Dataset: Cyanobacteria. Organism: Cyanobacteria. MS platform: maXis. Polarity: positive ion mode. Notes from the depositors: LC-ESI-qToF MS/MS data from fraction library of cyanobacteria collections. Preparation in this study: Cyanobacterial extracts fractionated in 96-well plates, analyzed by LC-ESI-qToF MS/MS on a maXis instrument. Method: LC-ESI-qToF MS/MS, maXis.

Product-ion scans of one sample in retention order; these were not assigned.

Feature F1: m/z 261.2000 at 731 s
peak_mz,RelativeIntensity
130.0839,88
160.1148,61
178.9920,100
188.9818,61
218.1220,83
219.1020,44
259.1150,75
259.1463,75

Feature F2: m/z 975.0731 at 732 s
peak_mz,RelativeIntensity
158.9628,10
226.9507,100
254.9867,9
294.9370,13
324.1840,8
362.9255,42
430.9158,26
461.1868,7
498.8941,9
499.1184,7
508.1557,7
566.8798,15
569.1647,7
702.8650,25
703.8532,9
742.9600,7
770.8497,12
838.8375,17
839.8436,9
907.8122,9
913.1097,7
951.6930,6

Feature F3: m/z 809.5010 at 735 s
peak_mz,RelativeIntensity
146.1174,100
147.0975,13
150.1259,11
158.9612,17
174.1141,12
226.9498,20
227.9506,11
242.9211,28
244.9184,11
251.1824,11
261.0999,11
331.9468,11
430.9147,20
434.8937,12
523.6023,15
566.8845,13
728.9167,11
759.2377,12
794.5179,13
795.7681,12
806.5245,12
809.5114,18

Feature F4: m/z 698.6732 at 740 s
peak_mz,RelativeIntensity
158.9639,21
226.9185,6
226.9506,100
227.9599,6
264.2677,7
350.9750,6
362.9234,27
397.2647,6
430.9125,66
434.2382,5
498.9014,25
559.0007,6
566.8860,21
634.8782,16
662.4346,6
678.1352,7
685.2001,9
695.4676,7
695.5238,6
696.4592,7
696.6467,8
696.9528,8

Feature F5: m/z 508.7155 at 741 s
peak_mz,RelativeIntensity
184.8821,38
226.9536,100
230.9282,29
252.9576,34
254.2820,28
256.2625,37
256.2981,48
265.9684,42
279.9710,31
284.2944,54
285.3398,36
327.0240,29
363.9334,29
371.1638,49
372.1629,79
373.1500,34
422.2525,31
471.0280,31
505.3192,71
505.5669,29
506.5717,77
507.2011,31

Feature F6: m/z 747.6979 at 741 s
peak_mz,RelativeIntensity
153.0517,10
226.9506,31
302.2119,11
362.9307,18
372.1744,10
535.9803,9
615.3251,11
649.4200,10
690.4492,10
709.3085,10
709.3771,100
710.3778,32
710.7241,16
711.3839,16
712.3820,11
714.4792,10
715.6656,11
744.8333,23
745.0553,10
745.2780,10
745.8406,28
745.9408,9

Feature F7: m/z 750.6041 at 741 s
peak_mz,RelativeIntensity
200.9541,12
226.9498,39
362.9159,25
469.2711,12
494.5597,15
518.3294,12
685.4302,15
709.3802,100
710.3812,54
711.3802,35
712.3940,17
715.0004,16
732.5358,12
736.4857,12
746.8496,20
746.9736,12
747.2552,26
747.5001,24
747.7438,20
747.8489,12
747.9940,22
748.2562,12

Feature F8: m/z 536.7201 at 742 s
peak_mz,RelativeIntensity
214.2311,49
254.3075,45
265.9726,63
284.2926,100
285.2963,83
286.3222,53
301.2064,51
312.3225,47
385.2458,48
394.8217,55
446.8792,51
481.2568,47
482.5322,49
494.5198,50
508.2774,50
533.3359,53
533.5513,53
533.8254,57
534.3375,73
534.5495,69
534.5961,51
534.8849,56

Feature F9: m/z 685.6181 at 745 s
peak_mz,RelativeIntensity
213.1119,50
226.9529,100
243.9360,46
268.9629,46
277.8353,50
296.8754,64
362.9232,47
406.1865,46
429.8019,46
498.9113,46
560.8572,47
584.3711,49
612.4332,51
620.4457,60
650.9136,49
652.9406,58
661.0339,55
665.4355,50
666.7883,52
669.1942,56
683.4319,81
683.6766,73

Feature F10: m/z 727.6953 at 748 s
peak_mz,RelativeIntensity
140.9305,6
150.0320,5
158.9613,5
226.9525,8
325.8958,7
362.9325,7
430.9127,12
472.9308,6
488.9086,6
593.5591,5
630.2466,5
685.4355,100
686.4394,54
687.4390,9
701.3360,6
710.5396,7
710.6722,5
711.0913,7
712.5777,6
725.4191,6
725.4735,6
725.7300,5

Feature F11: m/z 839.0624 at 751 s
peak_mz,RelativeIntensity
159.0048,17
172.1311,4
173.1247,4
227.0105,100
228.0161,6
244.2242,4
295.0135,13
363.0214,14
398.6925,4
401.2833,4
431.0261,14
499.0360,14
555.5042,4
567.0371,21
569.0557,4
635.0444,8
663.9384,4
703.0508,31
704.8516,4
771.0555,11
820.5090,4
820.7827,6

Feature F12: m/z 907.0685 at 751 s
peak_mz,RelativeIntensity
159.0041,22
160.0113,5
193.9084,5
214.1920,6
227.0123,100
228.0169,5
295.0185,8
363.0214,35
431.0275,12
432.0310,5
441.4160,6
499.0294,13
567.0349,10
581.3878,5
635.0446,31
703.0486,21
771.0526,14
772.0439,5
774.0650,6
839.0508,12
889.8602,5
903.7953,9
